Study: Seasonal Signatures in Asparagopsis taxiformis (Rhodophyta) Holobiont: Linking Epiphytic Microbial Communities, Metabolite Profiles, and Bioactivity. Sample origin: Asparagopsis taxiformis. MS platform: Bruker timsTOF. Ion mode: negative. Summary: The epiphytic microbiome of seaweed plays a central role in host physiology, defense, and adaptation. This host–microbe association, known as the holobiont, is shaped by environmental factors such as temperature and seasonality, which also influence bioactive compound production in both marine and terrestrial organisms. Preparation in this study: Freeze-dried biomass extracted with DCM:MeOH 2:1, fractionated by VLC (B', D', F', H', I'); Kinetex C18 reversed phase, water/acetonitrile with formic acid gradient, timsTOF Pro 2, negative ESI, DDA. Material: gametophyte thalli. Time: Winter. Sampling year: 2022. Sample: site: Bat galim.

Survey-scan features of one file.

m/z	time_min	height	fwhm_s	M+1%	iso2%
218.8315	14.43	1.7e3	39	-	-
446.2422	14.43	1.2e3	10	-	-
533.4068	14.44	4.6e3	31	41	-
747.5055	14.44	1.7e3	22	-	-
467.2320	14.46	2.3e3	27	-	-
687.5788	14.46	1.3e3	7	-	-
533.3523	14.48	2.8e3	33	46	-
998.6143	14.48	2.5e3	46	-	-
449.2948	14.48	2.2e3	25	-	-
520.3935	14.48	1.7e3	20	-	-
983.5948	14.48	1.3e3	17	-	-
474.3882	14.50	4.2e3	30	37	-
444.2447	14.50	2.4e3	34	-	-
213.1865	14.50	2.1e3	6	-	-
701.5941	14.50	1.9e3	24	-	-
617.4829	14.50	1.7e3	20	-	-
467.2869	14.51	4.6e3	35	36	-
445.2400	14.51	3.4e3	33	-	-
326.3150	14.51	1.8e3	11	-	-
509.3624	14.53	4.5e3	30	-	-
216.8332	14.53	2.2e3	45	-	-
719.3189	14.53	1.8e3	26	-	-
904.4744	14.53	1.2e3	16	-	-
154.9476	14.56	2.4e3	40	-	-
170.8451	14.58	1.8e3	53	-	-
510.3644	14.58	1.7e3	24	-	-
429.2476	14.60	2.0e3	48	-	-
511.3601	14.62	1.9e3	30	-	-
221.0673	14.62	1.6e3	38	-	-
690.2837	14.62	1.4e3	17	-	-
239.2020	14.65	3.3e3	7	-	-
172.9581	14.65	2.0e3	40	-	-
883.5569	14.72	4.0e3	21	56	-
859.5122	14.74	1.7e3	14	-	-
134.8946	14.74	1.1e3	11	-	-
824.5394	14.76	1.4e3	14	-	-
